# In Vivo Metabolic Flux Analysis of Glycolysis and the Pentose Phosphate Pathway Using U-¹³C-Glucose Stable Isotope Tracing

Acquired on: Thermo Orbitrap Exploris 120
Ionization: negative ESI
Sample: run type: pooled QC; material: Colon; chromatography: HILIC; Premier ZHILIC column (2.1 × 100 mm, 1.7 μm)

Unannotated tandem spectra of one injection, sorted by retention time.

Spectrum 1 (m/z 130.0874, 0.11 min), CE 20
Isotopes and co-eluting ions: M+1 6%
1. 130.0874:100
2. 60.1501:4
3. 66.4914:3
4. 50.5359:3

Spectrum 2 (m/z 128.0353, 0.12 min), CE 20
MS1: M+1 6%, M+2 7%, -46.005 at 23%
1. 128.0355:100
2. 110.8735:4
3. 51.6827:4

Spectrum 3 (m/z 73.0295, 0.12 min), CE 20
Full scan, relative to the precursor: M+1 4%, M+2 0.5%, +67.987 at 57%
1. 55.4817:100

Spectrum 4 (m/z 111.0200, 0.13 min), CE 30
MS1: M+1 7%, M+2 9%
1. 111.0201:100
2. 75.2786:23
3. 101.3834:21
4. 58.8837:20
5. 54.1717:20

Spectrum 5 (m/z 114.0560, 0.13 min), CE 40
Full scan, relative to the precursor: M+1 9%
1. 114.0561:100
2. 61.5156:16
3. 75.7972:15

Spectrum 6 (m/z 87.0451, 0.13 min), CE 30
1. 87.0451:100
2. 81.3032:24

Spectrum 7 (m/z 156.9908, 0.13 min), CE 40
1. 59.0139:100
2. 112.9227:14

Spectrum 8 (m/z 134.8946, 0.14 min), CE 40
1. 134.8948:100
2. 66.0097:8
3. 99.9258:6
4. 92.0254:2
5. 93.0207:2
6. 108.0312:2
7. 50.0681:1

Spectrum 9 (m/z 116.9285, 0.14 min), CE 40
1. 100.9259:100
2. 90.0099:48
3. 66.0098:14
4. 74.0247:11

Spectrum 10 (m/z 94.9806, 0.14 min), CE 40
1. 76.9700:100
2. 94.9806:89

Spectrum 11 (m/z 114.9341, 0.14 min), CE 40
1. 114.9342:100
2. 97.9314:18
3. 71.0502:3
4. 71.0132:3
5. 94.0031:3

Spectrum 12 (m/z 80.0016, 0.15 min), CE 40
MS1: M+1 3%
1. 80.0017:100
2. 65.3541:24
3. 54.9390:19

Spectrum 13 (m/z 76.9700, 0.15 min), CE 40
1. 76.9701:100
2. 66.2281:15
3. 73.1641:14
4. 64.1401:14

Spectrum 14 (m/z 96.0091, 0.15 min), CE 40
1. 96.0089:100
2. 67.5385:19
3. 51.1788:18
4. 53.4396:16
5. 55.0947:15

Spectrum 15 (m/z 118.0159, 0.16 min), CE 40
1. 118.0159:100
2. 100.9258:61
3. 90.0097:33
4. 66.0098:9
5. 74.0249:7

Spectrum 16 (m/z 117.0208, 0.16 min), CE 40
1. 99.9258:100
2. 117.0206:21

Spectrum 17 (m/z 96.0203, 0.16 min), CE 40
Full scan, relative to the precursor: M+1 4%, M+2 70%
1. 96.0204:100
2. 75.3909:11

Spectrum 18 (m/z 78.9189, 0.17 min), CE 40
1. 78.9190:100
2. 57.5565:6
3. 65.1030:6
4. 54.4100:5
5. 62.5490:5

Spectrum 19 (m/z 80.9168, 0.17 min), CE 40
1. 80.9168:100
2. 60.7216:5
3. 59.8512:5

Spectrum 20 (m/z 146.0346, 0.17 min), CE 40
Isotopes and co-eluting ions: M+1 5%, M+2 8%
1. 61.9883:100
2. 66.0099:30
3. 146.0361:12

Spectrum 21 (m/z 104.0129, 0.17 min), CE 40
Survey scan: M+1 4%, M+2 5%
1. 104.0129:100
2. 60.3085:5

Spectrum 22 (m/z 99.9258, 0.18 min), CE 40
1. 99.9261:100
2. 72.9114:14
3. 65.9582:13
4. 71.0321:13
5. 81.0868:13
6. 79.8926:12
7. 68.0190:11
8. 75.8757:10

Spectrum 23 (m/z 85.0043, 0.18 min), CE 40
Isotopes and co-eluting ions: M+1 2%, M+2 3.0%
1. 59.9798:100

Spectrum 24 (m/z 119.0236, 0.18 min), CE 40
1. 76.9701:100
2. 66.0099:49
3. 61.9885:22
4. 94.9808:19
5. 101.0064:16
6. 92.0128:16
7. 101.9244:14
8. 60.9752:9
9. 93.0207:8

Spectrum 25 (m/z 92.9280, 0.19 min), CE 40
1. 65.0146:100
2. 66.0099:73
3. 92.9280:49
4. 77.1043:9
5. 81.0716:8

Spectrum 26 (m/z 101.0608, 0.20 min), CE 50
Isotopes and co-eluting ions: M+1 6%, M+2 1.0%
1. 101.0608:100
2. 95.6588:10
3. 67.3276:8
4. 94.0259:8
5. 68.8563:7

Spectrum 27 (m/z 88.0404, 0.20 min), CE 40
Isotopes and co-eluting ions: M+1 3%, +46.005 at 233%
1. 88.0405:100
2. 55.1587:8
3. 78.7145:8

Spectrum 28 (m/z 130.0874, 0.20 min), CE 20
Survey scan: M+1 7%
1. 130.0874:100
2. 100.0564:4
3. 105.0576:3

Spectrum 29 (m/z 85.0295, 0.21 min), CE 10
1. 85.0296:100
2. 52.6344:6
3. 63.7018:5
4. 67.5070:5

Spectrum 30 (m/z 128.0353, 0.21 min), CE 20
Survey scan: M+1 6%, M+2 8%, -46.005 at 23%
1. 128.0353:100
2. 83.0410:4

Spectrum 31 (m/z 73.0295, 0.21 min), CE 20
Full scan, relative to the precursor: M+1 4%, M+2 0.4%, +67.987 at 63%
1. 68.1134:100
2. 51.8254:82
3. 59.9257:76
4. 69.4861:71
5. 56.0657:70

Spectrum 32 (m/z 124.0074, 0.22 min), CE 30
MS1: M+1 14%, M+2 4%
1. 124.0076:100
2. 79.9575:28
3. 65.9921:6

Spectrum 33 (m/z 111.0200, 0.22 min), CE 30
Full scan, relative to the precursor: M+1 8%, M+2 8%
1. 111.0202:100
2. 69.0817:13
3. 55.0191:13

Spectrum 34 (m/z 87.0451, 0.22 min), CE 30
1. 87.0454:100
2. 56.2611:29
3. 55.0659:27
4. 61.3278:24

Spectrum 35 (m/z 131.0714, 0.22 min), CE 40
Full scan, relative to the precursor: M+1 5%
1. 131.0713:100
2. 61.9887:40
3. 51.6295:25
4. 51.8065:19

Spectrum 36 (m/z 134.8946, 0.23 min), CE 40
1. 134.8947:100
2. 66.0097:8
3. 99.9258:4
4. 93.0206:4
5. 108.0315:3
6. 92.0256:2
7. 68.0398:1
8. 78.9748:1

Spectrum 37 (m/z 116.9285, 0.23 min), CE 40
1. 100.9261:100
2. 90.0099:64
3. 66.0097:12
4. 74.0250:11
5. 81.9489:7

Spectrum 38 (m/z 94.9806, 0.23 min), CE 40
1. 76.9700:100
2. 94.9807:92

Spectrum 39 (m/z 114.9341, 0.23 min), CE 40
1. 114.9342:100
2. 97.9315:27
3. 99.9264:5
4. 82.9253:4

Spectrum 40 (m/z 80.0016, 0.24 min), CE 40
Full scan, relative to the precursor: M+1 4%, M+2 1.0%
1. 80.0016:100
2. 72.9802:14
3. 59.0786:12
4. 63.9434:12
5. 63.9471:12
6. 55.0417:11

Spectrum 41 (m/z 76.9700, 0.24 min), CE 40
1. 76.9700:100
2. 51.2049:16
3. 51.4673:13
4. 65.2072:13
5. 75.1870:12
6. 52.5556:12
7. 52.3165:11
8. 51.4968:11

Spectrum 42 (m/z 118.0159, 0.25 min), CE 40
1. 118.0159:100
2. 100.9260:57
3. 90.0097:28
4. 66.0098:9
5. 98.9665:5
6. 52.0090:4

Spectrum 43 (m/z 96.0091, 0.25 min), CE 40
1. 96.0090:100
2. 77.9695:28

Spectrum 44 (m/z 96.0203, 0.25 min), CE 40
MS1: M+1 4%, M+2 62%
1. 96.0203:100
2. 96.0092:70

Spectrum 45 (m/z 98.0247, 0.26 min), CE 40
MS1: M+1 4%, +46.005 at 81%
1. 98.0248:100
2. 58.1331:9

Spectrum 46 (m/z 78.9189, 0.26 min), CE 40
1. 78.9189:100
2. 58.4964:6
3. 55.1575:5

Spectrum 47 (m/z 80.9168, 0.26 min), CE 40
1. 80.9170:100
2. 63.9633:6
3. 55.5825:5

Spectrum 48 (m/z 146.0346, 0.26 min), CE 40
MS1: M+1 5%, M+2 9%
1. 66.0098:100
2. 61.9884:69
3. 146.0364:59
4. 119.0241:22
5. 118.0165:20
6. 92.0130:10
7. 107.9892:8
8. 108.0837:7

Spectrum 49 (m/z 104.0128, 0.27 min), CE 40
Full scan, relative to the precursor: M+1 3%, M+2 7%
1. 104.0129:100
2. 50.7795:4
3. 76.3533:4
4. 52.3743:4
5. 76.0505:4

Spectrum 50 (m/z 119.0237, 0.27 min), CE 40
1. 76.9701:100
2. 66.0098:51
3. 61.9884:28
4. 94.9810:25
5. 101.0065:19
6. 93.0207:15
7. 101.9241:14
8. 92.0128:13
9. 117.0013:9
10. 60.9752:7

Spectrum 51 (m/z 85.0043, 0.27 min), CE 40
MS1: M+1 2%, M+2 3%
1. 81.9099:100
2. 78.6313:94

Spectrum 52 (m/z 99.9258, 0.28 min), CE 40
1. 99.9260:100
2. 66.3417:17
3. 63.4426:15
4. 81.8831:12

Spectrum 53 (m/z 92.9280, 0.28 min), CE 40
1. 65.0144:100
2. 66.0097:69
3. 92.9280:33
4. 65.9985:10

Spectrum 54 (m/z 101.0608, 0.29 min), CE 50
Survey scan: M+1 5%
1. 101.0611:100
2. 63.6010:9
3. 73.3795:9
4. 90.6534:8

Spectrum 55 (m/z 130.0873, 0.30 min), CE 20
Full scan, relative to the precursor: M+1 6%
1. 130.0874:100
2. 83.1078:3
3. 95.0980:3

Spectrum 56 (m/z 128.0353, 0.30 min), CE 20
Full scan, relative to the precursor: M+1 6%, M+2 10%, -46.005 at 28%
1. 128.0355:100
2. 93.2228:5
3. 51.4699:5
4. 88.3650:5
5. 51.9548:5

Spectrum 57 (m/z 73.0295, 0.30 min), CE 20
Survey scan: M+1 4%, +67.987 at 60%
1. 65.6793:100
2. 59.6460:93

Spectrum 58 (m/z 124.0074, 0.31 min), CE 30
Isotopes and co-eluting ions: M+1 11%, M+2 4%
1. 124.0072:100
2. 79.9573:33
3. 51.9033:6

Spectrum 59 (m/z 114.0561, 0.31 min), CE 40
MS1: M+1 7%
1. 114.0559:100
2. 97.9316:25
3. 100.4803:20
4. 61.3109:18
5. 62.5198:17
6. 93.5431:17

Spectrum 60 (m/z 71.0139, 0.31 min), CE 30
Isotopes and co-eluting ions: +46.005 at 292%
1. 71.0141:100

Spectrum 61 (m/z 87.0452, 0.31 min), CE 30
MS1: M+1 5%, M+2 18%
1. 87.0453:100
2. 56.1460:27
3. 64.0380:26
4. 68.6973:25

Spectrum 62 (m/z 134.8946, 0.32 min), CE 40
1. 134.8947:100
2. 99.9259:5
3. 66.0098:4
4. 108.0317:1
5. 93.0206:1
6. 92.0255:1

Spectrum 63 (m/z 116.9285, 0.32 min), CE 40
1. 100.9260:100
2. 90.0098:78
3. 66.0098:17
4. 62.1343:10
5. 91.6716:10
6. 56.8074:9
7. 65.3821:9

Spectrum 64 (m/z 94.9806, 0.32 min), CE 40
1. 76.9701:100
2. 94.9807:89
3. 71.9090:5

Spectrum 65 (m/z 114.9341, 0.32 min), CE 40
1. 114.9343:100
2. 97.9314:19

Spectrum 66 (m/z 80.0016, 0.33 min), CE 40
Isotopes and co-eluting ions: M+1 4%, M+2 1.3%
1. 80.0015:100
2. 57.3128:23
3. 50.5854:20

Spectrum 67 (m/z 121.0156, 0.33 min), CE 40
1. 121.0162:100
2. 94.0242:5
3. 93.0203:5
4. 94.0177:4
5. 111.1263:4
6. 78.9212:4
7. 63.0865:4

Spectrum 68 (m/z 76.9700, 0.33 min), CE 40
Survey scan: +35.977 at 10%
1. 76.9700:100
2. 68.9588:22

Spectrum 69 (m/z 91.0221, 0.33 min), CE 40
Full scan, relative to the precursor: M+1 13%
1. 74.9908:100
2. 91.0221:50
3. 59.9675:5

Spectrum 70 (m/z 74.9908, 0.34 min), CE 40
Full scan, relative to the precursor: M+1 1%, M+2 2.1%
1. 74.9908:100
2. 59.9674:69
3. 58.6547:7
4. 66.3484:6

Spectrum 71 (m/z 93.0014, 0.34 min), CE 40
1. 65.0146:100
2. 66.0098:60
3. 76.9875:46
4. 60.0759:9
5. 76.9949:7

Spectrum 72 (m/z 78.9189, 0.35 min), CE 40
1. 78.9188:100
2. 78.9590:8
3. 79.0176:5
4. 78.1262:4

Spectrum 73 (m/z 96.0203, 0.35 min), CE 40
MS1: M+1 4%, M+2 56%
1. 96.0204:100
2. 66.3834:3

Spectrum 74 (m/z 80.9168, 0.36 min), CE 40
1. 80.9169:100
2. 81.0048:10
3. 80.9654:9

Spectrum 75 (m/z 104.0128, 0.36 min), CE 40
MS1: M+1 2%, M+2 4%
1. 104.0129:100
2. 58.0218:6
3. 53.2288:5

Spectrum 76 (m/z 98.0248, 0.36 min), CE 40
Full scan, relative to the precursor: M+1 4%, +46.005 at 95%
1. 98.0249:100
2. 55.5325:13
3. 74.9412:10
4. 61.4149:10
5. 88.6409:9

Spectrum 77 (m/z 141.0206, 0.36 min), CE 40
1. 59.0138:100
2. 141.0209:21
3. 114.0099:14

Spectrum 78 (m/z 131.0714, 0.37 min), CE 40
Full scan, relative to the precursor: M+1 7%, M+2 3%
1. 131.0722:100
2. 81.0769:16

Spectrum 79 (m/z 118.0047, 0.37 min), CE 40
1. 90.0100:100
2. 100.9263:40
3. 66.0099:18
4. 74.0250:17

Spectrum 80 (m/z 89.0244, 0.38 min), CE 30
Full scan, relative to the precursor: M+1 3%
1. 89.0244:100
2. 55.7732:5

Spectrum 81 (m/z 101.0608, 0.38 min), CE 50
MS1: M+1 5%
1. 101.0610:100
2. 71.3624:8

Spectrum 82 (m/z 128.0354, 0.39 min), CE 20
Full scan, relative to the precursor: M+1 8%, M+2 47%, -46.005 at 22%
1. 128.0355:100
2. 57.6730:3
3. 55.5661:3

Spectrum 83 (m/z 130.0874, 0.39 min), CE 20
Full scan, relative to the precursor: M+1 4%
1. 130.0875:100
2. 84.8731:4

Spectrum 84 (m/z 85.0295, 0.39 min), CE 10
1. 85.0297:100
2. 57.9935:17

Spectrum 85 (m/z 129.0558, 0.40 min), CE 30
1. 129.0561:100
2. 85.0298:28

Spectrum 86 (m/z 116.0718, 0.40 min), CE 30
1. 116.0718:100
2. 65.0147:45
3. 99.9258:27
4. 89.0147:17

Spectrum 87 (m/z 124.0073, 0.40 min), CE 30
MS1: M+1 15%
1. 124.0074:100
2. 79.9576:38

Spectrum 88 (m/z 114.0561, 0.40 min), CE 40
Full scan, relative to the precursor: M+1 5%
1. 114.0561:100
2. 91.6120:11
3. 95.5576:10

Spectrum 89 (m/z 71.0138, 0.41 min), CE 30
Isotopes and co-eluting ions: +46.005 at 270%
1. 71.0139:100
2. 65.4692:20

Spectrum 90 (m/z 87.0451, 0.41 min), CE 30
1. 87.0453:100
2. 54.0016:58

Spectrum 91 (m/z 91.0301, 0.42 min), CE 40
1. 74.9909:100
2. 91.0305:69

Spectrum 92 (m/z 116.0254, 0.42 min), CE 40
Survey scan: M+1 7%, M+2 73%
1. 116.0255:100
2. 65.0146:63
3. 99.9258:42
4. 54.9361:8
5. 70.9194:8

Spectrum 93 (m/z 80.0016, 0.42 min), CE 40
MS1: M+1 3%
1. 80.0016:100
2. 70.7605:2

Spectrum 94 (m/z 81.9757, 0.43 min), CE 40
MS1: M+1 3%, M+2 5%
1. 81.9756:100
2. 72.1427:10
3. 56.4645:9

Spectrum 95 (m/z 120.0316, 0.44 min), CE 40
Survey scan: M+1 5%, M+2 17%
1. 92.0268:100
2. 93.0345:38
3. 91.0191:15
4. 108.0215:10
5. 65.0396:5

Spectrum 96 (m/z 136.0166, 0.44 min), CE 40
1. 136.0148:100
2. 93.0211:57
3. 66.0098:35
4. 108.0217:33
5. 92.0269:33
6. 65.0143:26
7. 109.0156:18

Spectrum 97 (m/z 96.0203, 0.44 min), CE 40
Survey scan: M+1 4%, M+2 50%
1. 96.0204:100
2. 65.1206:3

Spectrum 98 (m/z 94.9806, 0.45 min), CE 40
1. 76.9701:100
2. 94.9807:86

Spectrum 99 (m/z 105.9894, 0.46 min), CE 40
1. 59.9966:100
2. 105.9900:21

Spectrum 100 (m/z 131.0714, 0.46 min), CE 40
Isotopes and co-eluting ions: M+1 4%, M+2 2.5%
1. 131.0715:100
2. 85.0660:26
3. 119.9482:7

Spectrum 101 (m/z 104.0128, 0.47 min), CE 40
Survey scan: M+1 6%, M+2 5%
1. 104.0130:100
2. 73.8536:5
3. 51.4907:5

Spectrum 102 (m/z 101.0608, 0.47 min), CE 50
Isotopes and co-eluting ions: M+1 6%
1. 101.0609:100
2. 52.6525:7

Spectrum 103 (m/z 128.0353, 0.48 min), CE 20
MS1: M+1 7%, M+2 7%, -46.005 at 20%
1. 128.0354:100
2. 128.0721:4

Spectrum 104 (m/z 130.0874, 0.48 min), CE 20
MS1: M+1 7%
1. 130.0872:100
2. 93.1789:4
3. 78.7344:3
4. 82.0594:3
5. 103.1551:3

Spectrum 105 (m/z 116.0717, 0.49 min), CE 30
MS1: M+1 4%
1. 116.0715:100
2. 99.9265:11

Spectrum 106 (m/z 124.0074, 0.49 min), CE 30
1. 124.0074:100
2. 82.0298:26
3. 79.9577:26
4. 51.0305:8

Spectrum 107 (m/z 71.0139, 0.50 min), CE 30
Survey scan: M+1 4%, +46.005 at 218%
1. 71.0138:100
2. 69.4416:20

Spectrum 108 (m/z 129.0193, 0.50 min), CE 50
1. 106.5576:100

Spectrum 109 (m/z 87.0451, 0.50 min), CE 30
1. 87.0452:100
2. 66.0244:25
3. 61.6154:24

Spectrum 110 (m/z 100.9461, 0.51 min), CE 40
1. 100.9461:100
2. 94.6666:10
3. 79.3928:10

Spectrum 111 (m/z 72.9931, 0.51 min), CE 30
1. 73.0295:100
2. 72.9933:4

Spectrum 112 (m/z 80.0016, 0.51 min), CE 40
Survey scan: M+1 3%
1. 80.0017:100
2. 65.2832:3
3. 64.4670:2
4. 50.8213:2

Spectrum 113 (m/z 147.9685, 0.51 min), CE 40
1. 66.0102:100
2. 135.8329:90
3. 89.4592:80

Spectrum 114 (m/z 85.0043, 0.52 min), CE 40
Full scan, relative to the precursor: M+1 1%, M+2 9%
1. 61.1717:100
2. 55.2798:88
3. 66.4308:79
4. 80.8833:74
5. 69.7239:71

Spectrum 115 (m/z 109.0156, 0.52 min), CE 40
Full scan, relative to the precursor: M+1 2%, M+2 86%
1. 109.0157:100
2. 66.0099:7
3. 74.7048:7

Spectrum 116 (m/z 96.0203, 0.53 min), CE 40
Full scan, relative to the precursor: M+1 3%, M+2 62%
1. 96.0205:100
2. 89.7793:13
3. 55.2073:13
4. 68.9132:10
5. 62.5715:10

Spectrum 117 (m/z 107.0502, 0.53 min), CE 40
1. 107.0508:100
2. 66.0100:58

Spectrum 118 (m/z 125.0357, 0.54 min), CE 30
1. 125.0358:100
2. 96.9602:45
